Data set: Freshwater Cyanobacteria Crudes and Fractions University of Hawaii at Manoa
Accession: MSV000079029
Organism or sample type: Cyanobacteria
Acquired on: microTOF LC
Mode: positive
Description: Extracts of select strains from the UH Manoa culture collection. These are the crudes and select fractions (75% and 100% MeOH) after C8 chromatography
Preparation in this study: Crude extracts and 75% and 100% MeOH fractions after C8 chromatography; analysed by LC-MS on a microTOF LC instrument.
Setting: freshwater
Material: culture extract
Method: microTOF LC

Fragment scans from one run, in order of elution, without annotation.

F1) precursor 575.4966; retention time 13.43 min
575.5034 100
573.4497 25
573.3941 28
572.5172 22
571.4547 17
561.3735 17
529.3561 17
518.5585 18
518.2973 18
515.3410 18
508.2315 18
457.2542 22
417.7051 18
395.1155 19
381.1633 19
364.2552 22
319.2174 18
279.2451 16
251.1537 24
241.1530 30
239.2418 23
223.2158 19

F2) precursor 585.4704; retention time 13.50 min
585.4730 100
583.8470 3
583.4922 6
583.3542 5
582.3843 3
564.3680 4
530.3832 3
524.4104 3
519.1684 3
450.3493 7
449.3507 18
437.2761 3
413.2354 4
304.1990 4
303.1683 5
287.1608 4
282.2640 9
263.1331 3
262.1517 3
250.1546 3
238.1038 3
211.0806 3

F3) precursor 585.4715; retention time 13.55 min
585.4706 100
582.4967 5
489.3862 3
485.4280 3
475.3819 3
454.4233 3
450.3487 4
449.3484 24
444.2754 3
380.7901 4
337.1264 3
318.1591 3
306.2987 4
304.1902 3
282.2814 4
236.1221 10
235.1190 4
221.1101 3
194.0726 3
182.0759 3
172.0714 3
169.0826 3

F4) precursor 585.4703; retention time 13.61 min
585.4702 100
583.3738 3
582.4968 3
537.5369 2
460.3263 2
450.3453 3
449.3425 19
393.6723 2
384.7810 2
361.2201 2
299.2963 3
283.2785 2
282.2718 3
263.1538 5
258.1215 2
236.1236 12
235.1166 4
233.0748 2
225.0864 2
221.0991 6
208.0997 3
177.1506 2

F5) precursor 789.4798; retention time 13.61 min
787.7590 11
787.5092 25
786.9689 11
786.6486 11
786.1622 13
785.9796 12
784.5518 10
770.5036 14
769.4992 26
750.4175 11
616.5081 12
615.4948 22
597.4871 14
576.4966 13
575.4908 15
565.4495 12
564.4529 23
563.4579 100
547.0891 10
468.8173 10
292.1632 10
194.9959 17

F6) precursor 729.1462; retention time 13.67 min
727.5422 25
726.4906 15
726.1629 16
725.8182 25
725.4922 69
725.1769 13
716.8036 9
713.0028 11
707.5942 9
707.4739 17
707.1547 48
706.8106 30
706.4816 69
706.1495 100
705.2479 10
702.7758 8
685.4224 10
629.6354 8
605.6356 11
591.4883 11
441.2708 9
262.2240 8

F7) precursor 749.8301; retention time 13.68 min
749.8370 55
747.9861 14
747.7482 13
747.4960 25
746.1239 13
740.1155 16
725.1531 9
712.3737 15
711.3785 31
710.3763 48
709.3720 100
706.4915 9
706.1408 14
683.4265 14
676.4453 9
612.9207 9
612.3685 10
575.4935 26
503.3143 9
486.9742 11
448.8825 10
438.2534 10

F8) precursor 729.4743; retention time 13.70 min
729.4653 6
727.8360 8
726.8235 7
726.5056 12
726.1684 6
725.9634 7
725.8254 13
721.6416 7
707.8033 6
707.4895 7
707.1395 22
706.8137 48
706.4700 100
706.1473 54
705.7666 5
686.4243 6
685.4622 5
678.3864 7
667.4316 7
552.5878 6
479.9521 7
320.2090 5

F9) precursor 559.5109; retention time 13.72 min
559.5089 100
557.5052 3
556.5496 3
555.4686 3
515.2686 3
514.4875 2
513.1871 3
511.7008 4
497.2831 3
491.4861 2
396.1044 2
375.7812 3
373.1784 3
345.1916 2
339.8708 3
315.1870 2
313.9208 3
300.8786 3
281.1017 2
265.1223 3
240.9155 2
217.1434 3

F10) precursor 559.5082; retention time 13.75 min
559.5078 100
557.4442 7
556.5699 2
556.4456 3
555.4777 2
542.3412 2
516.2820 2
515.2621 2
511.3836 2
498.4162 2
457.4041 2
422.3954 2
421.3288 2
413.2743 2
371.9848 3
329.8856 2
329.1797 2
321.1679 2
286.2336 2
275.1484 2
249.0870 3
215.1659 2

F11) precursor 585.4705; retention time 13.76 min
585.4712 64
582.4942 2
539.5372 3
538.5318 13
537.5272 20
519.5131 3
450.3531 6
449.3499 10
310.3072 7
303.1829 2
300.3070 3
299.3036 21
284.2831 9
283.2793 38
282.2766 100
281.2920 30
254.2500 4
237.1339 2
236.1328 4
235.1230 3
222.1029 2
221.1029 3

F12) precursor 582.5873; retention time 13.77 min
539.5388 4
538.5303 12
537.5284 28
449.3396 4
310.3073 6
309.3227 2
301.3125 2
300.3015 6
299.3028 28
283.2800 22
282.2772 100
281.2896 21
254.2472 8
